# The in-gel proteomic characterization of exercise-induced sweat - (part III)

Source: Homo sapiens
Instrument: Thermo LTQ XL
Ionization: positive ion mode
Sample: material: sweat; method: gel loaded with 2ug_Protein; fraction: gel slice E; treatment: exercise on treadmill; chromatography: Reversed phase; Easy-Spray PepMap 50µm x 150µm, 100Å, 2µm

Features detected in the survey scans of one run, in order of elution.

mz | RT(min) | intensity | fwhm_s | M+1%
1092.878 | 48.38 | 1.4e5 | 50 | -
1224.926 | 48.38 | 1.2e5 | 75 | -
1274.312 | 48.38 | 1.2e5 | 50 | -
1202.535 | 48.38 | 1.1e5 | 66 | -
819.286 | 48.38 | 1.1e5 | 41 | 29
1178.125 | 48.38 | 1.0e5 | 25 | -
938.196 | 48.38 | 1.0e5 | 50 | 94
1161.274 | 48.38 | 9.3e4 | 50 | 102
1180.709 | 48.38 | 9.0e4 | 33 | -
1238.298 | 48.38 | 8.5e4 | 58 | -
1180.509 | 48.38 | 8.2e4 | 33 | -
1480.674 | 48.38 | 7.0e4 | 41 | -
1092.679 | 48.38 | 6.9e4 | 50 | -
1181.110 | 48.38 | 6.2e4 | 50 | -
1293.072 | 48.38 | 6.1e4 | 58 | 144
528.191 | 48.38 | 6.1e4 | 66 | -
1165.272 | 48.38 | 6.0e4 | 50 | -
1802.356 | 48.38 | 5.9e4 | 33 | 71
1165.525 | 48.38 | 5.8e4 | 42 | -
1326.084 | 48.38 | 5.7e4 | 50 | -
1446.121 | 48.38 | 5.5e4 | 66 | -
1253.059 | 48.38 | 5.5e4 | 33 | -
1480.336 | 48.38 | 5.4e4 | 33 | -
1481.006 | 48.38 | 5.3e4 | 41 | -
1606.675 | 48.38 | 5.2e4 | 66 | 177
1156.094 | 48.38 | 5.1e4 | 74 | -
1250.927 | 48.38 | 4.8e4 | 50 | -
1446.369 | 48.38 | 4.7e4 | 66 | -
1548.362 | 48.38 | 4.4e4 | 58 | -
1802.857 | 48.38 | 4.4e4 | 50 | -
1329.581 | 48.38 | 4.3e4 | 75 | -
1548.033 | 48.38 | 4.1e4 | 58 | 97
1377.968 | 48.38 | 4.1e4 | 58 | -
1530.403 | 48.38 | 3.9e4 | 58 | 93
1444.617 | 48.38 | 3.7e4 | 58 | 112
1425.987 | 48.38 | 3.7e4 | 58 | 214
1323.954 | 48.38 | 3.6e4 | 41 | -
1448.868 | 48.38 | 3.5e4 | 58 | 158
1918.161 | 48.38 | 3.4e4 | 58 | -
1110.755 | 48.38 | 3.3e4 | 50 | -
1431.648 | 48.38 | 3.3e4 | 91 | -
1431.988 | 48.38 | 3.3e4 | 91 | -
1111.005 | 48.38 | 2.4e4 | 58 | -
1602.047 | 48.38 | 2.2e4 | 58 | 161
1157.096 | 48.52 | 2.7e5 | 50 | 20
1366.596 | 48.52 | 2.7e5 | 50 | -
1157.297 | 48.52 | 2.5e5 | 41 | -
1156.896 | 48.52 | 2.4e5 | 58 | 25
1285.540 | 48.52 | 2.3e5 | 58 | 108
1157.497 | 48.52 | 2.2e5 | 41 | -
959.415 | 48.52 | 2.1e5 | 41 | 127
1156.695 | 48.52 | 2.1e5 | 33 | -
1160.102 | 48.52 | 1.6e5 | 41 | -
1133.878 | 48.52 | 1.6e5 | 33 | -
1093.680 | 48.52 | 1.5e5 | 41 | -
1234.800 | 48.52 | 1.2e5 | 50 | -
1293.322 | 48.52 | 1.1e5 | 41 | 78
937.946 | 48.52 | 9.9e4 | 66 | 111
1365.595 | 48.52 | 9.2e4 | 50 | -
1156.495 | 48.52 | 8.0e4 | 50 | -
1325.581 | 48.52 | 7.8e4 | 50 | -
1606.925 | 48.52 | 7.6e4 | 82 | 122
1445.868 | 48.52 | 7.6e4 | 41 | 50
1161.524 | 48.52 | 7.3e4 | 58 | 157
1285.340 | 48.52 | 7.1e4 | 88 | -
1201.906 | 48.52 | 6.0e4 | 50 | 43
1201.532 | 48.52 | 6.0e4 | 58 | -
1071.786 | 48.52 | 5.8e4 | 66 | 97
901.682 | 48.52 | 5.4e4 | 83 | -
1449.125 | 48.52 | 4.6e4 | 50 | 154
1378.301 | 48.52 | 4.6e4 | 41 | -
1291.742 | 48.52 | 4.2e4 | 74 | -
1233.798 | 48.52 | 4.2e4 | 74 | -
1156.295 | 48.52 | 4.1e4 | 50 | -
1875.385 | 48.52 | 3.8e4 | 50 | 114
1377.635 | 48.52 | 3.8e4 | 58 | -
1534.648 | 48.52 | 3.7e4 | 74 | -
1918.823 | 48.52 | 3.7e4 | 83 | -
1355.976 | 48.52 | 3.5e4 | 58 | -
1699.415 | 48.52 | 3.2e4 | 75 | 96
1072.288 | 48.52 | 3.1e4 | 88 | -
1067.352 | 48.52 | 3.0e4 | 74 | -
1133.478 | 48.66 | 2.3e5 | 25 | -
1133.278 | 48.66 | 2.1e5 | 33 | -
1416.344 | 48.66 | 2.0e5 | 33 | 38
1133.679 | 48.66 | 1.8e5 | 33 | -
1416.094 | 48.66 | 1.4e5 | 33 | 140
1148.294 | 48.66 | 1.2e5 | 25 | -
1133.078 | 48.66 | 1.2e5 | 25 | 54
1148.092 | 48.66 | 1.1e5 | 25 | -
1148.493 | 48.66 | 7.0e4 | 50 | -
1147.692 | 48.66 | 5.1e4 | 42 | -
1291.543 | 48.66 | 3.7e4 | 91 | -
1540.280 | 48.93 | 3.2e4 | 66 | -
1540.196 | 49.07 | 4.1e4 | 92 | -
1303.621 | 49.07 | 3.1e4 | 66 | -
1538.826 | 49.07 | 2.0e4 | 108 | -
1413.257 | 49.35 | 2.8e4 | 66 | -
1064.755 | 49.35 | 2.5e4 | 58 | -
1567.169 | 49.35 | 2.2e4 | 42 | -
1691.405 | 49.48 | 3.2e4 | 50 | -
902.181 | 49.48 | 2.2e4 | 75 | -
1047.350 | 49.48 | 1.2e4 | 84 | -
1309.311 | 49.62 | 3.2e4 | 67 | 85
1414.341 | 49.62 | 2.0e4 | 76 | -
1309.059 | 49.62 | 1.9e4 | 84 | 156
1537.365 | 49.62 | 1.7e4 | 59 | -
1109.470 | 49.76 | 6.2e4 | 51 | -
1697.115 | 49.76 | 2.6e4 | 59 | -
1386.085 | 49.90 | 2.8e5 | 34 | 35
1386.585 | 49.90 | 2.3e5 | 34 | 8
1385.834 | 49.90 | 2.0e5 | 34 | 133
1109.069 | 49.90 | 8.8e4 | 34 | -
1109.269 | 49.90 | 8.3e4 | 34 | -
1108.869 | 49.90 | 5.2e4 | 25 | 46
1133.877 | 49.90 | 4.1e4 | 51 | -
1447.116 | 49.90 | 2.5e4 | 68 | 88
1396.344 | 49.90 | 2.2e4 | 51 | 139
1396.593 | 49.90 | 2.1e4 | 67 | -
1417.595 | 49.90 | 1.9e4 | 93 | -
1393.338 | 49.90 | 1.5e4 | 102 | -
1537.641 | 49.90 | 1.5e4 | 59 | -
1447.364 | 50.04 | 3.7e4 | 51 | -
1303.393 | 50.04 | 2.2e4 | 59 | 58
1142.549 | 50.04 | 1.7e4 | 34 | -
1211.294 | 50.04 | 1.6e4 | 76 | -
1693.308 | 50.04 | 1.0e4 | 68 | -
940.473 | 50.04 | 9.4e3 | 43 | -
1697.392 | 50.19 | 2.6e4 | 59 | -
1540.912 | 50.19 | 1.9e4 | 84 | -
1536.004 | 50.19 | 1.6e4 | 51 | -
1690.896 | 50.33 | 2.1e4 | 117 | -
1304.777 | 50.33 | 1.0e4 | 34 | -
1303.544 | 50.47 | 1.4e4 | 76 | -
1288.744 | 50.61 | 3.4e4 | 51 | -
1301.541 | 50.61 | 1.4e4 | 76 | -
1390.083 | 50.61 | 1.0e4 | 76 | -
1178.126 | 50.61 | 9.3e3 | 59 | -
1602.926 | 50.75 | 1.3e5 | 42 | 114
1068.954 | 50.75 | 8.7e4 | 42 | 74
1069.288 | 50.75 | 6.6e4 | 51 | 105
1224.524 | 50.75 | 4.9e4 | 51 | -
1529.902 | 50.75 | 2.7e4 | 42 | 96
1541.561 | 50.75 | 2.4e4 | 118 | -
1068.619 | 50.75 | 2.2e4 | 42 | -
1203.613 | 50.75 | 2.0e4 | 51 | -
1692.809 | 50.75 | 1.9e4 | 68 | -
1542.738 | 50.75 | 1.8e4 | 50 | -
1540.288 | 50.75 | 1.7e4 | 42 | -
1690.307 | 50.75 | 1.7e4 | 83 | 132
1699.408 | 50.75 | 1.7e4 | 51 | -
1697.002 | 50.75 | 1.3e4 | 107 | -
1355.769 | 50.75 | 1.1e4 | 84 | -
1355.973 | 50.75 | 1.1e4 | 67 | -
1608.926 | 50.75 | 1.1e4 | 51 | 78
1413.260 | 50.75 | 1.1e4 | 116 | -
1543.372 | 50.75 | 9.9e3 | 84 | -
1282.142 | 50.89 | 1.0e5 | 42 | -
1602.673 | 50.89 | 8.0e4 | 42 | 200
1288.543 | 50.89 | 5.7e4 | 42 | -
1068.787 | 50.89 | 4.7e4 | 42 | 200
1288.342 | 50.89 | 4.1e4 | 51 | -
1288.142 | 50.89 | 4.0e4 | 42 | 38
1408.348 | 50.89 | 2.0e4 | 42 | -
1287.942 | 50.89 | 2.0e4 | 67 | 87
1530.153 | 50.89 | 2.0e4 | 51 | 180
1540.369 | 50.89 | 1.8e4 | 101 | -
1457.877 | 50.89 | 1.6e4 | 59 | -
1312.556 | 50.89 | 1.4e4 | 51 | -
1290.945 | 50.89 | 1.3e4 | 42 | -
1609.676 | 50.89 | 1.3e4 | 42 | -
1291.546 | 50.89 | 1.2e4 | 42 | -
1287.339 | 50.89 | 1.2e4 | 51 | -
1302.161 | 50.89 | 1.2e4 | 84 | -
1411.086 | 50.89 | 1.1e4 | 59 | -
1540.831 | 51.03 | 2.1e4 | 67 | -
1540.462 | 51.03 | 2.0e4 | 68 | -
1537.729 | 51.03 | 1.2e4 | 93 | -
1539.916 | 51.17 | 2.0e4 | 25 | -
1209.718 | 51.17 | 1.7e4 | 67 | -
1413.344 | 51.17 | 1.6e4 | 59 | -
1539.094 | 51.17 | 1.6e4 | 42 | -
430.087 | 51.17 | 1.1e4 | 492 | -
573.262 | 51.17 | 6.5e3 | 312 | -
1279.537 | 51.31 | 2.1e4 | 50 | -
1208.294 | 51.31 | 1.5e4 | 84 | -
356.068 | 51.31 | 1.4e4 | 523 | -
1279.139 | 51.31 | 1.3e4 | 66 | -
1304.857 | 51.31 | 1.2e4 | 67 | -
1303.470 | 51.31 | 9.7e3 | 90 | -
1292.339 | 51.31 | 7.6e3 | 50 | -
1109.668 | 51.45 | 9.3e3 | 49 | -
1692.409 | 51.59 | 1.6e4 | 107 | -
371.101 | 51.59 | 1.6e4 | 549 | -
1693.509 | 51.59 | 1.3e4 | 83 | -
1698.510 | 51.59 | 1.2e4 | 110 | -
1543.008 | 51.59 | 1.1e4 | 100 | -
1134.047 | 51.73 | 3.2e4 | 33 | 129
1412.010 | 51.73 | 1.7e4 | 90 | -
756.368 | 51.73 | 1.3e4 | 49 | 145
1541.376 | 51.73 | 9.2e3 | 90 | -
573.596 | 51.73 | 7.1e3 | 57 | -
1545.095 | 51.73 | 5.3e3 | 82 | -
1349.809 | 51.73 | 4.6e3 | 49 | -
1689.803 | 51.87 | 1.4e4 | 82 | -
445.119 | 51.87 | 1.4e4 | 557 | -
1210.510 | 51.87 | 1.1e4 | 124 | -
1542.456 | 51.87 | 1.1e4 | 74 | -
1536.185 | 51.87 | 9.7e3 | 41 | -
1410.505 | 51.87 | 8.7e3 | 41 | -
1695.509 | 52.00 | 2.1e4 | 40 | -
1694.110 | 52.00 | 1.7e4 | 40 | -
1411.835 | 52.00 | 1.3e4 | 90 | -
1541.653 | 52.00 | 1.2e4 | 40 | 94
1304.473 | 52.00 | 1.1e4 | 115 | -
1538.372 | 52.00 | 9.8e3 | 107 | -
1510.136 | 52.00 | 9.5e3 | 90 | -
1303.927 | 52.00 | 8.0e3 | 66 | -
1094.523 | 52.00 | 6.4e3 | 115 | -
803.411 | 52.00 | 6.1e3 | 58 | -
519.138 | 52.00 | 5.4e3 | 342 | -
1691.404 | 52.13 | 2.4e4 | 40 | -
1540.194 | 52.13 | 1.7e4 | 74 | -
1689.503 | 52.13 | 1.6e4 | 40 | -
1413.089 | 52.13 | 1.5e4 | 106 | -
1692.105 | 52.13 | 1.3e4 | 139 | -
1546.560 | 52.13 | 9.9e3 | 40 | -
1209.363 | 52.13 | 8.1e3 | 123 | -
1539.186 | 52.13 | 7.9e3 | 98 | -
1510.883 | 52.13 | 6.5e3 | 106 | -
1409.595 | 52.13 | 5.8e3 | 65 | -
1382.086 | 52.26 | 2.5e5 | 41 | 87
1381.836 | 52.26 | 1.6e5 | 41 | 161
1105.870 | 52.26 | 7.5e4 | 41 | -
1106.071 | 52.26 | 6.8e4 | 41 | 10
1624.036 | 52.26 | 2.3e4 | 41 | -
1623.704 | 52.26 | 2.0e4 | 65 | 35
1843.112 | 52.26 | 1.7e4 | 32 | -
415.036 | 52.26 | 1.7e4 | 549 | -
1538.826 | 52.26 | 1.6e4 | 98 | -
1389.086 | 52.26 | 1.6e4 | 41 | 41
1309.560 | 52.26 | 1.4e4 | 90 | -
1300.853 | 52.26 | 1.1e4 | 58 | -
1569.686 | 52.26 | 9.6e3 | 58 | -
1473.373 | 52.26 | 8.8e3 | 65 | -
1745.747 | 52.26 | 8.2e3 | 74 | -
1745.080 | 52.26 | 8.1e3 | 66 | 94
1546.733 | 52.26 | 7.4e3 | 58 | -
1472.658 | 52.26 | 7.4e3 | 32 | -
1219.109 | 52.26 | 6.5e3 | 49 | -
1381.585 | 52.40 | 5.9e4 | 49 | -
1105.670 | 52.40 | 5.4e4 | 41 | 52
1106.271 | 52.40 | 5.1e4 | 49 | -
1106.472 | 52.40 | 4.0e4 | 41 | -
1283.743 | 52.40 | 3.8e4 | 33 | -
1603.426 | 52.40 | 2.8e4 | 41 | -
1603.176 | 52.40 | 2.4e4 | 41 | 118
1105.469 | 52.40 | 2.3e4 | 41 | -
1623.368 | 52.40 | 2.0e4 | 33 | 65
1388.836 | 52.40 | 1.5e4 | 33 | 108
1543.192 | 52.40 | 1.3e4 | 57 | -
1745.413 | 52.40 | 1.2e4 | 98 | -
1392.841 | 52.40 | 1.2e4 | 114 | -
1392.590 | 52.40 | 1.1e4 | 65 | 59
1069.786 | 52.40 | 8.4e3 | 41 | -
930.818 | 52.40 | 8.1e3 | 41 | -
1570.015 | 52.40 | 7.3e3 | 66 | -
1408.174 | 52.40 | 6.5e3 | 57 | -
1112.581 | 52.40 | 4.6e3 | 74 | -
1359.561 | 52.53 | 2.5e4 | 50 | -
1537.280 | 52.53 | 1.6e4 | 74 | -
1359.811 | 52.53 | 1.6e4 | 33 | -
483.352 | 52.53 | 1.4e4 | 66 | -
1537.643 | 52.53 | 1.4e4 | 82 | -
1303.622 | 52.53 | 1.2e4 | 58 | -
1413.424 | 52.53 | 1.1e4 | 98 | -
1389.589 | 52.53 | 9.9e3 | 49 | -
1240.914 | 52.53 | 8.7e3 | 83 | -
505.334 | 52.68 | 6.4e4 | 74 | 29
1383.589 | 52.68 | 1.6e4 | 65 | -
1540.644 | 52.68 | 1.2e4 | 98 | -
1116.379 | 52.68 | 6.3e3 | 197 | -
514.215 | 52.81 | 1.0e5 | 25 | 28
1695.914 | 52.81 | 1.1e4 | 114 | -
1547.920 | 52.81 | 9.2e3 | 74 | -
1694.997 | 52.81 | 8.5e3 | 66 | -
1240.315 | 52.81 | 7.3e3 | 66 | -
361.025 | 52.81 | 6.5e3 | 427 | -
1241.111 | 52.81 | 5.9e3 | 114 | -
1240.516 | 52.95 | 1.2e4 | 50 | -
1417.588 | 52.95 | 7.6e3 | 33 | -
391.065 | 52.95 | 6.6e3 | 49 | -
1391.844 | 53.09 | 1.4e4 | 33 | 91
1240.716 | 53.09 | 1.0e4 | 66 | -
1538.556 | 53.09 | 1.0e4 | 66 | -
1412.177 | 53.09 | 1.0e4 | 58 | 83
1304.318 | 53.09 | 1.0e4 | 74 | 143
1411.925 | 53.09 | 9.1e3 | 57 | -
1301.010 | 53.09 | 7.8e3 | 58 | -
1526.668 | 53.09 | 6.6e3 | 66 | -
604.308 | 53.09 | 6.2e3 | 156 | -
1303.933 | 53.09 | 5.5e3 | 66 | -
1381.583 | 53.23 | 1.6e5 | 33 | -
1381.332 | 53.23 | 1.2e5 | 33 | 180
1842.109 | 53.23 | 4.7e4 | 41 | -
1841.775 | 53.23 | 4.0e4 | 25 | 57
1381.081 | 53.23 | 3.9e4 | 33 | -
1841.442 | 53.23 | 2.6e4 | 41 | 136
1550.142 | 53.23 | 1.5e4 | 83 | 151
1391.582 | 53.23 | 1.4e4 | 25 | -
1387.579 | 53.23 | 1.4e4 | 65 | 94
1549.889 | 53.23 | 1.4e4 | 58 | 119
1623.031 | 53.23 | 1.2e4 | 49 | -
1392.091 | 53.23 | 1.0e4 | 115 | -
1305.059 | 53.23 | 9.7e3 | 74 | 130
1387.830 | 53.23 | 8.3e3 | 98 | 123
1687.800 | 53.23 | 5.8e3 | 82 | -
1700.903 | 53.23 | 4.8e3 | 91 | -
899.474 | 53.37 | 2.3e4 | 33 | 191
1126.051 | 53.37 | 2.2e4 | 33 | 116
751.370 | 53.37 | 8.6e3 | 49 | -
893.479 | 53.37 | 3.4e3 | 57 | -
1540.554 | 53.50 | 1.3e4 | 99 | 57
1540.005 | 53.50 | 1.1e4 | 82 | -
1697.405 | 53.50 | 1.0e4 | 83 | -
1113.381 | 53.50 | 1.0e4 | 58 | -
1689.204 | 53.50 | 9.1e3 | 83 | -
1292.591 | 53.50 | 7.5e3 | 123 | -
1200.573 | 53.50 | 6.0e3 | 82 | -
1154.697 | 53.50 | 5.4e3 | 107 | -
1359.308 | 53.63 | 9.9e3 | 107 | -
1544.197 | 53.63 | 9.4e3 | 41 | -
1301.242 | 53.63 | 8.0e3 | 41 | -
1542.917 | 53.63 | 7.3e3 | 49 | -
1377.576 | 53.63 | 3.7e3 | 57 | -
1539.277 | 53.77 | 1.6e4 | 32 | -
357.066 | 53.77 | 1.1e4 | 466 | -
1540.377 | 53.77 | 1.1e4 | 57 | -
1535.921 | 53.77 | 9.3e3 | 40 | -
1210.223 | 53.77 | 7.7e3 | 41 | -
1411.005 | 53.77 | 7.7e3 | 90 | -
1116.179 | 53.77 | 5.7e3 | 131 | -
1689.612 | 53.90 | 1.3e4 | 82 | -
418.994 | 53.90 | 4.8e3 | 244 | -
1169.079 | 54.04 | 1.2e5 | 25 | 144
912.474 | 54.04 | 1.9e4 | 33 | 100
1178.091 | 54.04 | 1.1e4 | 33 | -
1305.856 | 54.04 | 6.8e3 | 90 | -
577.125 | 54.04 | 6.0e3 | 389 | -
1538.091 | 54.04 | 5.3e3 | 58 | -
1052.550 | 54.04 | 4.3e3 | 139 | -
1094.527 | 54.04 | 3.7e3 | 42 | -
1302.394 | 54.18 | 7.1e3 | 74 | -
1536.370 | 54.18 | 6.6e3 | 74 | -
1414.592 | 54.18 | 5.6e3 | 122 | -
432.884 | 54.18 | 4.4e3 | 147 | -
1299.581 | 54.18 | 3.7e3 | 58 | -
1210.367 | 54.32 | 7.7e3 | 73 | -
1301.086 | 54.32 | 5.5e3 | 140 | -
369.121 | 54.32 | 4.3e3 | 107 | -
1541.824 | 54.46 | 8.3e3 | 98 | -
1688.802 | 54.46 | 7.6e3 | 73 | -
431.084 | 54.46 | 7.3e3 | 443 | -
504.106 | 54.46 | 6.6e3 | 416 | -
1695.117 | 54.46 | 5.6e3 | 58 | -
803.412 | 54.46 | 5.5e3 | 66 | -
1695.906 | 54.61 | 1.1e4 | 99 | -
1694.313 | 54.61 | 8.4e3 | 131 | -
1536.284 | 54.61 | 7.5e3 | 58 | -
446.145 | 54.61 | 5.5e3 | 64 | -
1540.187 | 54.74 | 8.7e3 | 73 | -
1151.099 | 54.74 | 8.1e3 | 56 | -
1412.097 | 54.74 | 7.2e3 | 73 | -
1115.980 | 54.74 | 5.6e3 | 148 | -
1539.095 | 54.87 | 9.7e3 | 48 | -
930.984 | 54.87 | 5.4e3 | 195 | -
1550.645 | 55.00 | 7.2e3 | 56 | -
1381.830 | 55.14 | 2.6e4 | 32 | -
1382.080 | 55.14 | 2.5e4 | 40 | -
1112.779 | 55.14 | 1.2e4 | 129 | -
872.432 | 55.14 | 5.8e3 | 73 | -
1113.582 | 55.14 | 5.7e3 | 171 | -
1302.933 | 55.14 | 3.1e3 | 90 | -
1690.599 | 55.27 | 1.1e4 | 64 | -
489.054 | 55.27 | 5.6e3 | 251 | -
930.818 | 55.27 | 5.5e3 | 105 | -
1201.079 | 55.27 | 5.0e3 | 64 | -
1300.846 | 55.27 | 4.3e3 | 89 | -
1237.718 | 55.40 | 9.2e3 | 41 | -
1151.297 | 55.40 | 5.2e3 | 50 | -
1546.145 | 55.54 | 3.0e4 | 41 | 102
1545.891 | 55.54 | 2.4e4 | 33 | 166
1237.316 | 55.54 | 2.1e4 | 33 | -
1237.517 | 55.54 | 1.5e4 | 50 | -
1128.973 | 55.54 | 1.1e4 | 25 | -
1237.915 | 55.54 | 1.0e4 | 33 | -
929.983 | 55.54 | 7.5e3 | 123 | -
417.032 | 55.54 | 3.2e3 | 81 | -
360.027 | 55.68 | 8.2e3 | 399 | -
1690.406 | 55.68 | 5.6e3 | 90 | -
